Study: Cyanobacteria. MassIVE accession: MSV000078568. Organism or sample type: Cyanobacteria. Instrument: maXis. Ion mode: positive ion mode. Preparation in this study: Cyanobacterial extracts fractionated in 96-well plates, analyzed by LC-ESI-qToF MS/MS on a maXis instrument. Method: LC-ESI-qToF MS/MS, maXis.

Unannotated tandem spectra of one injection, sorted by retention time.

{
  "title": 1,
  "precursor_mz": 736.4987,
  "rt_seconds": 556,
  "mz_values": [123.120, 135.080, 139.034, 159.079, 163.106, 229.143, 253.877, 262.920, 265.135, 266.823, 285.239, 427.249, 439.338, 451.300, 479.373, 519.427, 520.414, 559.445, 577.444, 628.064, 733.894, 736.499],
  "intensity_values": [6.66, 7.23, 8.36, 6.66, 6.52, 7.37, 7.08, 7.37, 6.94, 6.52, 19.82, 6.80, 9.06, 6.52, 16.28, 7.23, 10.34, 7.37, 10.77, 6.52, 6.66, 100.00]
}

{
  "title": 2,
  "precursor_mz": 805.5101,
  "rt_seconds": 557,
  "mz_values": [301.090, 373.114, 385.183, 493.274, 494.280, 495.222, 511.261, 552.293, 565.299, 579.321, 593.325, 621.366, 636.386, 637.384, 677.388, 717.417, 718.420, 787.494, 788.502, 789.497, 803.495, 805.507],
  "intensity_values": [3.55, 4.41, 2.78, 6.65, 3.53, 4.26, 2.72, 5.20, 6.08, 3.49, 2.82, 3.97, 11.49, 3.68, 3.03, 18.10, 8.15, 10.60, 3.24, 2.67, 15.93, 100.00]
}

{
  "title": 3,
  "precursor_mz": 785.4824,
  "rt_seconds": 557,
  "mz_values": [152.070, 167.061, 255.118, 309.238, 329.092, 343.224, 362.227, 431.279, 447.432, 495.298, 507.261, 514.905, 519.280, 675.421, 709.423, 710.444, 737.446, 752.482, 753.479, 781.493, 782.497, 785.480],
  "intensity_values": [10.97, 11.70, 24.50, 16.64, 12.79, 10.78, 11.52, 16.64, 10.05, 10.60, 14.99, 10.78, 12.25, 10.42, 17.00, 17.55, 12.07, 57.57, 27.98, 14.07, 11.33, 100.00]
}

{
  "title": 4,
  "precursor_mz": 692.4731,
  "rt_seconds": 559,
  "mz_values": [125.102, 174.126, 189.093, 211.972, 218.921, 287.142, 357.248, 373.202, 383.319, 385.229, 386.237, 404.256, 487.872, 547.736, 549.804, 577.285, 620.387, 638.254, 655.335, 663.435, 689.471, 692.473],
  "intensity_values": [5.14, 5.23, 4.75, 4.75, 4.46, 4.85, 4.85, 4.94, 4.85, 8.23, 12.79, 4.55, 5.33, 5.81, 6.01, 4.46, 4.75, 4.55, 4.65, 4.46, 6.01, 100.00]
}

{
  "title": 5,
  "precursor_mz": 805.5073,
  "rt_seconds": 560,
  "mz_values": [135.124, 226.952, 495.197, 495.293, 519.299, 553.312, 568.319, 580.325, 595.332, 628.348, 636.444, 677.385, 678.380, 689.423, 703.400, 704.402, 705.430, 717.414, 718.422, 757.450, 803.487, 805.503],
  "intensity_values": [11.49, 20.40, 12.28, 13.27, 16.83, 13.07, 11.88, 12.28, 14.06, 15.65, 12.67, 29.91, 12.67, 13.87, 13.27, 28.32, 13.66, 32.28, 20.40, 22.97, 60.40, 100.00]
}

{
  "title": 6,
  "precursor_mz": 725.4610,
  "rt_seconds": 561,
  "mz_values": [105.075, 133.089, 145.098, 158.065, 183.103, 208.992, 212.106, 228.145, 233.158, 271.114, 271.166, 300.147, 318.174, 320.855, 343.230, 363.121, 686.940, 696.293, 722.534, 723.459, 723.497, 725.458],
  "intensity_values": [3.47, 3.90, 3.69, 3.33, 4.48, 3.62, 3.83, 10.13, 3.62, 5.64, 3.33, 3.33, 6.00, 3.90, 6.29, 3.47, 3.90, 4.05, 4.19, 4.48, 4.92, 100.00]
}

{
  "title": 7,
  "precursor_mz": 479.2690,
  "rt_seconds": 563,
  "mz_values": [147.114, 166.087, 168.089, 205.115, 205.203, 227.129, 270.312, 311.131, 339.212, 403.123, 408.350, 430.211, 437.340, 455.346, 461.396, 465.363, 476.184, 476.523, 476.979, 477.320, 477.674, 479.267],
  "intensity_values": [14.04, 16.49, 14.04, 16.14, 15.09, 13.68, 17.54, 16.49, 12.63, 13.33, 15.78, 12.28, 13.33, 12.28, 13.68, 13.33, 12.63, 15.44, 14.73, 11.93, 12.63, 100.00]
}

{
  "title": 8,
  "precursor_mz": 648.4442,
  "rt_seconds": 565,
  "mz_values": [120.074, 158.966, 163.077, 171.176, 241.141, 245.122, 265.161, 275.057, 275.100, 314.217, 331.196, 331.251, 379.909, 382.147, 428.265, 543.362, 615.454, 645.260, 646.278, 646.482, 646.558, 648.445],
  "intensity_values": [2.89, 3.24, 3.03, 3.45, 3.31, 3.38, 3.24, 3.38, 4.01, 3.24, 3.17, 3.87, 3.87, 3.24, 3.10, 2.96, 3.24, 4.29, 4.93, 4.50, 3.87, 100.00]
}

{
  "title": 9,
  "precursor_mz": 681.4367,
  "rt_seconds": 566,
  "mz_values": [88.081, 157.015, 165.055, 173.054, 228.148, 230.093, 241.145, 255.137, 256.174, 265.174, 349.128, 370.243, 387.248, 404.231, 503.368, 612.328, 626.371, 652.962, 660.648, 677.755, 679.473, 681.431],
  "intensity_values": [6.60, 6.48, 4.92, 4.92, 5.76, 5.52, 5.88, 5.16, 8.52, 5.40, 6.00, 6.48, 5.52, 5.88, 10.93, 5.28, 6.60, 7.32, 5.16, 5.64, 7.32, 100.00]
}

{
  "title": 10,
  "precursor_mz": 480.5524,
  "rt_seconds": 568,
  "mz_values": [133.087, 173.100, 197.112, 233.055, 275.127, 342.869, 372.218, 377.400, 385.235, 385.344, 407.322, 429.444, 439.023, 444.355, 445.754, 450.261, 458.776, 462.440, 471.216, 477.309, 477.505, 480.551],
  "intensity_values": [5.34, 6.35, 7.12, 5.21, 6.23, 5.97, 5.59, 5.21, 6.10, 5.21, 5.21, 5.72, 6.10, 6.23, 5.21, 5.72, 5.72, 5.46, 5.59, 5.34, 5.72, 100.00]
}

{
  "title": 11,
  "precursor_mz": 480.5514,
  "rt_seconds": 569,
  "mz_values": [147.083, 149.018, 153.080, 159.084, 168.074, 179.980, 209.157, 228.268, 243.210, 256.302, 310.689, 315.276, 351.244, 393.872, 439.130, 478.058, 480.552],
  "intensity_values": [4.50, 7.42, 5.60, 6.81, 6.69, 5.11, 6.20, 6.20, 6.45, 5.47, 5.23, 4.26, 4.38, 4.62, 3.77, 5.11, 100.00]
}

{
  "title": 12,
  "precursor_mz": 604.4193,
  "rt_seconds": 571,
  "mz_values": [123.076, 125.057, 158.964, 200.955, 224.135, 226.953, 269.884, 285.160, 297.136, 412.323, 413.257, 447.828, 489.782, 492.303, 561.403, 585.460, 590.312, 601.375, 601.415, 602.332, 602.462, 604.418],
  "intensity_values": [5.37, 5.13, 9.45, 5.13, 5.95, 9.22, 5.37, 5.25, 5.13, 5.83, 5.83, 6.30, 6.18, 5.95, 5.48, 7.70, 6.18, 5.83, 7.47, 5.48, 5.48, 100.00]
}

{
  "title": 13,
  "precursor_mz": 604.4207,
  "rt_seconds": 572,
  "mz_values": [81.052, 123.087, 144.077, 223.155, 238.141, 255.145, 266.171, 323.229, 328.213, 337.274, 368.248, 373.233, 431.284, 498.906, 581.665, 585.452, 586.454, 586.493, 602.359, 602.482, 602.867, 604.420],
  "intensity_values": [1.09, 1.05, 1.03, 1.48, 1.45, 1.44, 1.94, 1.44, 1.03, 1.25, 1.37, 1.07, 1.84, 1.17, 1.07, 1.78, 1.25, 1.48, 1.07, 1.88, 1.25, 100.00]
}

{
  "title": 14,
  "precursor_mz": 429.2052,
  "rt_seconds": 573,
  "mz_values": [116.052, 158.966, 218.103, 219.106, 220.098, 220.127, 226.952, 227.183, 311.281, 334.299, 409.385, 416.734, 427.305, 427.437, 429.203],
  "intensity_values": [3.17, 4.56, 64.65, 6.15, 7.09, 2.83, 14.48, 2.73, 2.78, 2.98, 2.88, 2.78, 9.52, 2.68, 100.00]
}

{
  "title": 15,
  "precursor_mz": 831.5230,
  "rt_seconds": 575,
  "mz_values": [226.948, 227.057, 301.092, 305.167, 358.204, 423.337, 429.206, 457.200, 466.790, 495.298, 521.304, 551.285, 567.306, 659.378, 661.361, 663.388, 664.378, 704.401, 744.454, 745.445, 829.503, 831.518],
  "intensity_values": [14.22, 12.34, 21.34, 16.32, 15.89, 11.93, 26.56, 14.86, 11.71, 18.62, 23.85, 15.48, 12.34, 12.76, 14.65, 14.44, 17.15, 11.93, 12.76, 20.51, 38.92, 100.00]
}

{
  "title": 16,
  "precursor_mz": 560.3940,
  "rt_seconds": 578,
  "mz_values": [190.123, 202.102, 238.147, 249.218, 327.228, 347.198, 351.259, 357.210, 423.161, 424.888, 470.754, 504.226, 520.165, 521.277, 524.366, 541.432, 554.346, 557.355, 557.415, 558.406, 558.558, 560.391],
  "intensity_values": [2.84, 3.03, 3.22, 3.41, 2.90, 2.90, 2.84, 3.22, 2.97, 4.80, 2.97, 2.90, 3.53, 3.03, 3.03, 3.53, 3.41, 4.35, 5.49, 2.90, 5.36, 100.00]
}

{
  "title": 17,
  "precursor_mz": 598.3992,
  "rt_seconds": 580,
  "mz_values": [151.117, 155.108, 162.068, 177.169, 210.156, 226.954, 242.931, 244.120, 320.178, 323.144, 330.903, 394.357, 430.914, 439.352, 476.319, 562.481, 595.394, 595.468, 595.920, 596.165, 596.420, 598.400],
  "intensity_values": [7.64, 7.64, 8.73, 7.18, 8.73, 11.39, 7.49, 8.73, 7.64, 8.11, 7.33, 8.73, 8.11, 10.61, 7.18, 9.20, 7.49, 10.77, 10.92, 8.27, 23.40, 100.00]
}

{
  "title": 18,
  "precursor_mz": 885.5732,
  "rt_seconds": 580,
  "mz_values": [121.103, 187.114, 210.096, 220.174, 288.080, 324.147, 342.283, 343.190, 394.278, 401.196, 441.265, 471.181, 603.315, 635.341, 641.299, 662.312, 671.372, 681.470, 813.523, 840.460, 883.573, 885.571],
  "intensity_values": [7.36, 7.21, 6.92, 6.34, 6.63, 7.81, 6.92, 7.21, 7.66, 6.77, 6.48, 6.92, 6.77, 6.48, 7.21, 6.48, 6.63, 6.63, 6.48, 6.63, 8.39, 100.00]
}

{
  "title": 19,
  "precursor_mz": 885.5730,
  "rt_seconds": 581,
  "mz_values": [175.083, 178.101, 289.075, 295.173, 310.027, 337.976, 339.283, 401.193, 436.036, 481.202, 483.352, 495.339, 509.239, 543.306, 633.383, 805.763, 871.290, 881.511, 881.609, 883.417, 883.933, 885.573],
  "intensity_values": [11.35, 8.61, 8.42, 12.27, 8.97, 9.52, 8.24, 8.42, 8.97, 8.61, 8.42, 8.97, 9.34, 8.61, 9.16, 9.52, 8.42, 13.37, 10.62, 14.47, 11.35, 100.00]
}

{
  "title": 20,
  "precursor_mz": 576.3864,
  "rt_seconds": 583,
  "mz_values": [166.088, 167.005, 193.079, 195.089, 242.929, 249.109, 272.204, 301.160, 361.108, 491.458, 506.062, 506.272, 559.401, 559.458, 560.444, 573.332, 573.405, 573.455, 573.466, 573.914, 574.409, 576.386],
  "intensity_values": [9.32, 8.15, 8.93, 9.32, 7.57, 11.65, 8.74, 9.32, 7.96, 8.74, 10.29, 8.15, 8.93, 7.96, 11.46, 8.74, 19.42, 13.01, 15.92, 9.52, 16.31, 100.00]
}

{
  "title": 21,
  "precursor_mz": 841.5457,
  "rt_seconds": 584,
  "mz_values": [219.171, 223.092, 226.951, 229.158, 249.146, 367.159, 400.260, 430.917, 499.919, 566.467, 566.889, 631.484, 776.148, 805.381, 821.940, 828.612, 837.544, 837.602, 838.545, 839.093, 839.549, 841.544],
  "intensity_values": [1.52, 1.84, 4.55, 1.49, 1.68, 1.58, 1.58, 1.91, 1.61, 1.49, 2.49, 1.52, 1.55, 1.61, 1.58, 1.68, 1.97, 2.84, 2.16, 1.65, 1.81, 100.00]
}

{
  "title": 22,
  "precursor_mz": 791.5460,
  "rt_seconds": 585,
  "mz_values": [118.087, 167.053, 216.142, 218.135, 226.952, 297.990, 314.076, 335.256, 419.256, 454.239, 497.142, 581.367, 583.277, 607.382, 611.461, 680.379, 689.405, 729.404, 774.502, 788.496, 789.520, 791.553],
  "intensity_values": [18.41, 18.77, 100.00, 24.91, 18.41, 16.97, 17.33, 18.41, 18.41, 18.05, 17.33, 41.87, 16.60, 25.27, 21.66, 17.33, 17.33, 17.69, 16.97, 29.96, 60.30, 31.76]
}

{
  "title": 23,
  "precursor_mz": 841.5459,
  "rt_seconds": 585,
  "mz_values": [137.130, 226.950, 267.173, 294.229, 340.140, 362.926, 379.052, 462.298, 564.167, 566.891, 567.181, 645.422, 702.835, 702.880, 741.975, 804.393, 838.449, 838.839, 839.505, 839.541, 839.692, 841.542],
  "intensity_values": [1.17, 4.57, 1.19, 1.26, 1.17, 1.50, 1.22, 1.19, 1.31, 2.06, 1.15, 1.19, 1.45, 2.93, 1.17, 1.90, 1.19, 1.31, 1.73, 1.33, 1.50, 100.00]
}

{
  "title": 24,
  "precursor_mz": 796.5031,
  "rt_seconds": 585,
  "mz_values": [97.105, 163.082, 211.141, 216.141, 226.956, 260.203, 283.146, 317.183, 363.295, 414.125, 552.299, 581.366, 582.365, 585.451, 589.401, 607.378, 608.375, 660.796, 793.496, 793.564, 794.574, 796.501],
  "intensity_values": [10.42, 12.13, 10.21, 20.00, 19.15, 11.07, 12.34, 11.28, 11.49, 10.21, 10.85, 17.66, 14.89, 10.21, 10.64, 13.62, 10.85, 11.28, 19.79, 13.40, 12.77, 100.00]
}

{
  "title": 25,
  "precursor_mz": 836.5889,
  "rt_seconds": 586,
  "mz_values": [147.146, 155.969, 163.113, 164.090, 189.172, 219.176, 226.951, 233.255, 277.218, 305.261, 353.687, 364.898, 388.275, 407.293, 449.315, 634.858, 646.894, 648.439, 676.103, 745.406, 833.543, 836.590],
  "intensity_values": [56.69, 67.77, 51.12, 54.44, 64.45, 95.56, 58.89, 54.44, 70.02, 60.01, 51.12, 58.89, 55.57, 51.12, 53.32, 58.89, 65.58, 52.25, 60.01, 62.21, 100.00, 76.66]
}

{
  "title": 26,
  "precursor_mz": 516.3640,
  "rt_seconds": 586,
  "mz_values": [154.116, 189.095, 205.985, 222.154, 226.955, 235.152, 243.943, 245.160, 263.123, 266.172, 289.185, 343.263, 362.169, 404.238, 433.333, 444.267, 454.786, 475.224, 496.179, 505.746, 513.377, 516.365],
  "intensity_values": [7.01, 6.40, 7.47, 7.93, 6.71, 7.01, 6.40, 6.71, 11.28, 6.40, 7.78, 8.23, 6.40, 10.67, 6.86, 12.50, 6.56, 10.06, 6.40, 6.40, 7.93, 100.00]
}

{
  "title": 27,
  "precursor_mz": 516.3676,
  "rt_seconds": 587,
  "mz_values": [107.084, 108.077, 109.101, 136.118, 151.131, 158.964, 163.108, 171.118, 185.115, 246.864, 253.097, 261.177, 355.028, 416.181, 460.286, 468.330, 478.466, 483.324, 495.346, 503.833, 514.529, 516.368],
  "intensity_values": [7.76, 10.48, 11.74, 8.39, 10.06, 9.44, 7.76, 9.22, 12.79, 10.27, 9.22, 8.18, 11.53, 8.18, 8.59, 9.01, 9.64, 9.44, 8.18, 9.44, 9.64, 100.00]
}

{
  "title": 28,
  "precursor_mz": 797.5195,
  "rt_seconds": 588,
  "mz_values": [121.028, 184.890, 191.101, 215.138, 262.191, 297.285, 305.216, 315.198, 325.211, 363.162, 373.182, 407.072, 473.310, 546.461, 565.269, 719.451, 788.397, 793.504, 793.551, 795.435, 795.503, 797.518],
  "intensity_values": [1.68, 1.55, 1.84, 1.65, 1.65, 2.11, 1.58, 3.20, 2.50, 1.55, 1.52, 1.52, 1.55, 1.68, 1.65, 1.55, 1.68, 2.27, 3.20, 2.50, 2.17, 100.00]
}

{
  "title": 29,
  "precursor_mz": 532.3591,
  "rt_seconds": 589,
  "mz_values": [158.969, 173.157, 190.125, 210.127, 226.955, 227.954, 247.076, 253.287, 266.169, 329.117, 329.247, 337.341, 465.217, 466.196, 466.901, 511.324, 521.381, 521.863, 529.324, 529.890, 530.524, 532.359],
  "intensity_values": [7.92, 6.43, 6.73, 8.52, 5.98, 6.13, 6.88, 7.32, 7.32, 6.73, 7.18, 7.18, 9.72, 7.03, 6.58, 7.92, 9.42, 6.73, 7.18, 9.72, 25.27, 100.00]
}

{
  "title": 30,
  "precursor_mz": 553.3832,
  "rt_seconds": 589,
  "mz_values": [115.110, 162.108, 183.120, 218.038, 219.171, 263.065, 298.237, 300.061, 312.328, 358.350, 417.233, 424.303, 428.326, 488.214, 533.520, 540.271, 550.624, 550.902, 551.357, 551.418, 551.560, 553.380],
  "intensity_values": [7.65, 9.25, 7.65, 8.01, 9.08, 9.61, 7.65, 9.78, 9.25, 8.54, 9.08, 7.65, 7.83, 8.01, 8.01, 8.90, 14.23, 8.54, 8.54, 10.50, 8.01, 100.00]
}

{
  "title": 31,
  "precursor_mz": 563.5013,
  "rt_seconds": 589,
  "mz_values": [109.099, 133.121, 135.054, 145.031, 176.158, 180.148, 202.074, 226.951, 233.228, 285.148, 294.933, 362.928, 430.910, 451.325, 507.367, 519.402, 532.861, 536.766, 545.287, 560.384, 561.396, 563.499],
  "intensity_values": [7.51, 10.60, 16.19, 7.51, 8.28, 7.71, 8.86, 15.42, 7.51, 7.71, 8.09, 9.25, 16.56, 7.51, 9.83, 7.90, 21.78, 10.02, 9.63, 8.48, 11.76, 100.00]
}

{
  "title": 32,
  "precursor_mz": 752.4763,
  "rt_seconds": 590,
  "mz_values": [181.119, 184.894, 217.143, 256.088, 333.238, 430.264, 470.736, 519.212, 537.334, 538.341, 563.353, 564.359, 587.470, 589.488, 643.411, 645.414, 653.384, 685.486, 749.447, 749.501, 750.500, 752.473],
  "intensity_values": [3.16, 3.29, 3.92, 3.16, 3.16, 3.23, 3.67, 3.16, 14.99, 5.94, 16.88, 7.90, 3.86, 3.35, 3.29, 3.23, 3.16, 3.16, 5.38, 4.55, 5.63, 100.00]
}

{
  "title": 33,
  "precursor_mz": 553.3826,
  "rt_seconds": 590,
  "mz_values": [173.150, 237.122, 247.123, 252.129, 254.285, 312.262, 357.259, 363.659, 392.289, 421.704, 441.319, 446.686, 473.893, 485.952, 497.292, 542.879, 543.366, 546.371, 550.633, 550.902, 551.326, 553.382],
  "intensity_values": [4.42, 5.41, 4.86, 4.53, 4.75, 4.64, 4.75, 6.19, 5.41, 6.74, 4.53, 4.86, 4.86, 4.97, 5.30, 4.42, 5.86, 5.64, 8.51, 4.53, 23.10, 100.00]
}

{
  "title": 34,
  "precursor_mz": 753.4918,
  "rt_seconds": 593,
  "mz_values": [135.117, 167.105, 191.148, 194.100, 209.188, 268.108, 304.233, 371.243, 404.175, 409.224, 427.417, 477.140, 519.271, 535.297, 537.337, 564.356, 581.336, 595.398, 663.383, 709.390, 749.526, 753.490],
  "intensity_values": [1.77, 2.14, 1.77, 2.10, 1.77, 1.81, 1.66, 2.03, 1.73, 1.77, 1.81, 1.84, 1.66, 1.73, 2.07, 2.73, 1.66, 2.88, 1.73, 1.81, 2.03, 100.00]
}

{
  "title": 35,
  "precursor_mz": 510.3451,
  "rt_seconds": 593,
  "mz_values": [167.069, 173.139, 254.146, 257.223, 278.736, 284.299, 314.746, 316.896, 340.360, 373.709, 427.787, 454.009, 492.538, 494.562, 495.474, 505.254, 506.714, 507.318, 507.579, 507.875, 508.545, 510.345],
  "intensity_values": [6.93, 10.89, 10.23, 7.10, 7.26, 7.43, 7.43, 6.76, 7.92, 9.24, 6.93, 9.41, 7.26, 7.26, 7.59, 7.76, 7.26, 7.76, 8.42, 8.42, 78.56, 100.00]
}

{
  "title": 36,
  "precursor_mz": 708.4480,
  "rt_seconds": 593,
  "mz_values": [211.112, 223.030, 291.784, 304.900, 317.173, 320.862, 327.196, 365.807, 371.147, 413.269, 421.737, 466.532, 493.310, 494.319, 495.320, 519.329, 520.332, 553.371, 639.475, 649.450, 706.503, 708.447],
  "intensity_values": [3.35, 3.29, 3.35, 3.05, 2.87, 3.41, 2.87, 2.99, 3.17, 3.77, 3.11, 3.05, 38.11, 6.16, 4.19, 31.67, 9.09, 3.23, 3.05, 3.17, 3.11, 100.00]
}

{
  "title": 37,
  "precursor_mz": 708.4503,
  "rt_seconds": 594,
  "mz_values": [169.101, 211.149, 247.123, 257.223, 285.219, 288.924, 289.107, 295.127, 413.269, 437.897, 493.314, 494.315, 519.328, 519.392, 520.333, 521.334, 534.311, 637.265, 648.445, 648.565, 706.493, 708.447],
  "intensity_values": [1.27, 1.24, 1.38, 1.51, 1.43, 1.29, 1.38, 1.40, 2.34, 1.29, 23.51, 5.95, 13.99, 1.73, 4.63, 1.82, 1.43, 1.46, 1.71, 2.31, 1.68, 100.00]
}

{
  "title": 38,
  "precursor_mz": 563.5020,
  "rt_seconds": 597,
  "mz_values": [159.967, 217.052, 280.951, 282.093, 288.915, 307.142, 336.257, 362.928, 363.922, 369.283, 430.923, 510.466, 513.258, 529.328, 532.368, 544.471, 555.059, 560.503, 561.397, 561.502, 561.868, 563.501],
  "intensity_values": [1.38, 1.50, 1.25, 1.33, 1.17, 1.27, 1.12, 3.03, 1.50, 1.45, 1.50, 1.20, 1.45, 1.17, 1.15, 1.68, 1.15, 2.86, 3.21, 2.75, 1.15, 100.00]
}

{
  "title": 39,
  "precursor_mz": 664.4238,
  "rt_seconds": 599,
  "mz_values": [184.128, 216.138, 252.879, 432.815, 448.258, 449.288, 450.292, 451.295, 475.303, 476.308, 477.316, 479.255, 522.315, 531.964, 534.271, 565.276, 566.286, 579.301, 580.304, 634.874, 661.360, 664.421],
  "intensity_values": [1.78, 4.80, 1.50, 1.58, 2.01, 30.03, 6.93, 3.34, 30.00, 6.24, 2.04, 1.73, 1.55, 1.55, 1.90, 2.53, 4.86, 1.61, 6.50, 1.47, 1.96, 100.00]
}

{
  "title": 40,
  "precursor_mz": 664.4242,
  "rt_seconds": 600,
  "mz_values": [158.967, 216.144, 449.288, 450.297, 451.289, 475.304, 476.306, 479.238, 480.247, 503.249, 521.293, 565.275, 576.269, 579.296, 580.301, 581.303, 608.293, 661.465, 661.507, 661.557, 662.454, 664.421],
  "intensity_values": [3.28, 5.76, 16.56, 3.73, 3.09, 13.92, 3.66, 5.73, 2.61, 2.64, 2.48, 3.73, 2.36, 4.49, 8.31, 5.80, 2.36, 2.07, 2.64, 2.07, 2.80, 100.00]
}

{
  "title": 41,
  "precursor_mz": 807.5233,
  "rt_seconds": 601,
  "mz_values": [329.126, 340.291, 343.137, 413.259, 443.194, 497.318, 498.315, 523.315, 556.323, 569.327, 595.348, 598.364, 677.390, 679.403, 719.439, 720.431, 721.441, 787.492, 789.513, 790.516, 805.507, 807.520],
  "intensity_values": [7.68, 5.19, 5.49, 9.22, 5.19, 7.75, 9.36, 9.29, 5.19, 9.58, 15.50, 5.19, 6.44, 7.68, 14.49, 6.66, 8.04, 6.29, 7.97, 6.00, 38.62, 100.00]
}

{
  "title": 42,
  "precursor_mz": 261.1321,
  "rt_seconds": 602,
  "mz_values": [183.031, 214.095, 219.098, 245.138, 259.023, 259.174, 259.289, 261.130],
  "intensity_values": [10.96, 7.89, 17.76, 9.21, 8.55, 8.77, 8.99, 100.00]
}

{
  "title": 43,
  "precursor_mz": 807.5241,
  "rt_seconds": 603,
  "mz_values": [226.949, 315.105, 437.171, 483.211, 494.567, 497.303, 523.331, 570.333, 623.384, 637.333, 641.420, 679.410, 680.443, 691.459, 719.432, 720.438, 721.447, 738.987, 789.503, 803.533, 805.507, 807.523],
  "intensity_values": [7.65, 4.24, 4.74, 3.99, 4.30, 11.19, 5.38, 5.31, 4.87, 4.36, 5.25, 4.24, 6.26, 4.36, 14.42, 8.48, 4.30, 4.93, 9.36, 5.44, 10.57, 100.00]
}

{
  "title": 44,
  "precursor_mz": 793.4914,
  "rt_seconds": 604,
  "mz_values": [191.104, 203.051, 263.185, 269.195, 313.275, 331.229, 335.222, 383.678, 491.262, 492.270, 495.559, 523.318, 543.288, 544.302, 612.467, 745.520, 789.500, 789.539, 790.525, 790.698, 791.526, 793.486],
  "intensity_values": [9.12, 13.89, 9.70, 7.67, 11.87, 7.81, 7.53, 8.25, 22.86, 20.69, 8.54, 7.53, 15.62, 14.33, 9.55, 8.97, 12.88, 13.32, 17.65, 7.67, 16.36, 100.00]
}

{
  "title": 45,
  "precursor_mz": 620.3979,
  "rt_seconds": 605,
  "mz_values": [95.053, 153.066, 161.101, 168.110, 225.121, 319.143, 405.261, 406.261, 407.267, 431.276, 432.277, 474.323, 476.328, 582.893, 593.293, 620.395],
  "intensity_values": [1.90, 1.90, 1.94, 2.13, 2.95, 2.17, 45.92, 11.76, 2.35, 17.32, 6.53, 1.87, 2.02, 1.90, 2.24, 100.00]
}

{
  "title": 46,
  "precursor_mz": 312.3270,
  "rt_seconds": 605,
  "mz_values": [121.099, 123.078, 127.951, 134.958, 157.113, 159.029, 172.175, 179.889, 210.194, 240.764, 252.145, 310.256, 312.326],
  "intensity_values": [7.90, 7.11, 6.32, 8.22, 6.95, 7.43, 5.69, 6.16, 6.63, 7.74, 6.16, 5.53, 100.00]
}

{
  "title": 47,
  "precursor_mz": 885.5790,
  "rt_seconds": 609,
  "mz_values": [189.025, 413.266, 414.267, 443.220, 451.376, 452.370, 494.565, 495.300, 495.569, 496.304, 496.576, 497.306, 885.577],
  "intensity_values": [4.57, 37.52, 13.18, 4.03, 9.69, 4.73, 100.00, 88.38, 71.24, 36.13, 14.42, 7.98, 9.61]
}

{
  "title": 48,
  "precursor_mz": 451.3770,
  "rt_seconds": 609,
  "mz_values": [115.132, 156.139, 167.100, 177.015, 189.013, 219.891, 240.243, 268.261, 279.847, 291.193, 296.158, 317.177, 339.346, 340.261, 375.450, 383.381, 413.267, 414.273, 419.265, 448.388, 449.320, 451.377],
  "intensity_values": [1.77, 2.09, 2.14, 1.81, 1.91, 2.46, 2.23, 1.95, 3.02, 1.95, 1.72, 2.00, 2.28, 1.67, 2.18, 1.95, 29.47, 6.97, 1.91, 2.00, 1.86, 100.00]
}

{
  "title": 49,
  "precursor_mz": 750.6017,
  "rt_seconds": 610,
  "mz_values": [189.015, 301.143, 360.319, 413.266, 414.269, 415.266, 709.374, 747.572],
  "intensity_values": [4.39, 14.73, 7.27, 100.00, 33.37, 6.52, 5.95, 4.82]
}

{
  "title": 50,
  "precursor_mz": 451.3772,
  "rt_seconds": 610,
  "mz_values": [147.117, 156.136, 166.077, 226.952, 236.152, 385.711, 398.010, 413.199, 413.266, 414.264, 448.350, 448.493, 449.354, 449.493, 451.376],
  "intensity_values": [2.80, 3.49, 3.08, 2.39, 3.08, 4.45, 2.67, 2.53, 19.97, 9.03, 4.10, 2.60, 2.26, 2.46, 100.00]
}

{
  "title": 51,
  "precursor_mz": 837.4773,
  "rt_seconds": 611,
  "mz_values": [226.952, 227.958, 299.074, 318.241, 333.209, 413.265, 451.378, 452.387, 492.268, 494.560, 502.414, 519.292, 667.382, 702.868, 769.486, 770.486, 771.491, 791.474, 792.473, 816.404, 833.546, 834.542],
  "intensity_values": [17.96, 6.75, 10.57, 6.88, 8.79, 38.21, 24.96, 11.59, 9.94, 7.26, 7.01, 22.17, 7.77, 9.05, 100.00, 51.61, 14.01, 13.88, 7.01, 6.62, 11.21, 11.72]
}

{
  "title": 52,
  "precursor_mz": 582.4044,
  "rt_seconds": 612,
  "mz_values": [158.965, 225.181, 226.958, 230.156, 243.210, 292.222, 307.216, 311.928, 353.289, 379.907, 385.703, 423.294, 467.327, 503.250, 536.270, 566.415, 573.932, 579.260, 580.258, 580.496, 580.656, 582.402],
  "intensity_values": [8.86, 6.93, 6.65, 8.31, 7.34, 7.06, 6.65, 6.65, 8.45, 6.93, 6.51, 6.93, 6.79, 10.39, 13.02, 7.62, 8.45, 33.67, 13.44, 10.25, 7.34, 100.00]
}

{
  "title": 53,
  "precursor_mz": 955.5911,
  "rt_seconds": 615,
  "mz_values": [148.089, 169.087, 221.115, 221.150, 226.954, 251.164, 315.199, 356.106, 371.225, 436.309, 443.279, 546.317, 567.392, 679.429, 749.013, 783.519, 786.418, 875.270, 883.632, 951.643, 953.600, 955.595],
  "intensity_values": [8.56, 7.70, 7.53, 7.36, 10.78, 8.39, 7.19, 7.53, 7.70, 8.22, 7.53, 8.56, 7.19, 7.36, 7.19, 10.96, 7.53, 8.56, 7.53, 7.88, 10.44, 100.00]
}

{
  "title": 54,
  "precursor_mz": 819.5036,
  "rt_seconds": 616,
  "mz_values": [181.050, 243.080, 312.322, 333.243, 362.922, 365.172, 413.268, 425.227, 427.281, 494.564, 517.278, 518.281, 525.298, 543.292, 687.440, 753.555, 801.437, 815.519, 816.126, 816.544, 817.534, 819.500],
  "intensity_values": [4.55, 4.84, 4.19, 5.99, 6.14, 3.90, 5.13, 5.05, 4.91, 12.56, 20.21, 6.06, 4.19, 11.33, 4.04, 4.84, 4.04, 11.48, 4.55, 8.67, 10.11, 100.00]
}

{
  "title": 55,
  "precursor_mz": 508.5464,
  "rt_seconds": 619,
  "mz_values": [144.981, 215.011, 216.144, 226.949, 256.265, 277.210, 285.260, 285.302, 305.912, 380.010, 388.189, 389.170, 442.855, 452.218, 489.310, 496.871, 499.345, 506.353, 506.395, 506.439, 506.486, 508.545],
  "intensity_values": [3.74, 3.74, 4.49, 4.91, 6.32, 3.99, 4.16, 3.66, 3.91, 3.66, 3.91, 3.74, 3.66, 7.24, 3.66, 3.91, 3.83, 6.90, 4.74, 3.66, 4.57, 100.00]
}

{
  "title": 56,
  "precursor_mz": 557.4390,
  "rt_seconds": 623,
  "mz_values": [107.076, 221.078, 226.951, 277.180, 352.898, 362.925, 420.886, 430.911, 444.976, 447.726, 508.534, 509.562, 510.543, 529.685, 553.387, 553.880, 554.375, 554.869, 555.338, 555.385, 555.844, 557.440],
  "intensity_values": [3.11, 4.61, 5.41, 4.76, 5.62, 6.52, 3.06, 5.81, 3.46, 2.91, 3.71, 3.26, 3.56, 3.06, 9.63, 9.33, 14.89, 4.41, 3.76, 8.22, 4.16, 100.00]
}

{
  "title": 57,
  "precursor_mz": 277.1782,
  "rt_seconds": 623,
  "mz_values": [120.082, 142.125, 149.023, 165.946, 169.972, 179.177, 181.953, 187.985, 189.892, 190.121, 210.985, 227.078, 245.110, 262.146, 275.108, 275.180, 277.177],
  "intensity_values": [7.17, 8.45, 18.02, 8.83, 6.43, 6.98, 7.54, 6.80, 7.90, 6.07, 8.27, 8.45, 6.98, 9.19, 7.72, 7.17, 100.00]
}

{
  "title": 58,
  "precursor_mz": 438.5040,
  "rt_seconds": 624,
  "mz_values": [101.009, 194.122, 198.048, 242.288, 297.217, 301.161, 363.287, 371.164, 389.298, 400.052, 408.350, 434.078, 435.207, 436.332, 436.456, 438.500],
  "intensity_values": [4.60, 5.84, 6.59, 4.97, 4.47, 5.59, 4.97, 7.20, 4.35, 4.60, 4.60, 5.22, 4.60, 5.47, 4.47, 100.00]
}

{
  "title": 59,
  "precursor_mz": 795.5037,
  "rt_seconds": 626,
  "mz_values": [226.952, 262.913, 362.926, 378.220, 385.230, 473.893, 491.266, 494.568, 517.275, 518.281, 519.289, 520.295, 643.507, 644.497, 660.787, 669.388, 732.195, 791.469, 791.518, 792.492, 793.523, 795.502],
  "intensity_values": [4.26, 3.51, 4.60, 3.58, 3.72, 3.58, 3.45, 7.70, 13.44, 5.68, 8.98, 3.38, 3.58, 3.45, 4.39, 3.65, 3.99, 4.19, 6.15, 4.86, 8.11, 100.00]
}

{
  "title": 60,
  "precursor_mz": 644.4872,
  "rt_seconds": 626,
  "mz_values": [151.077, 152.075, 163.085, 179.081, 250.152, 263.126, 309.224, 320.259, 345.202, 360.173, 362.931, 419.342, 476.341, 507.135, 512.360, 544.415, 612.421, 626.494, 641.570, 642.306, 642.513, 644.486],
  "intensity_values": [9.47, 12.55, 11.11, 10.70, 9.47, 10.49, 9.88, 15.01, 10.29, 10.91, 17.08, 9.88, 16.66, 9.05, 10.29, 9.88, 9.47, 9.67, 10.08, 12.14, 9.26, 100.00]
}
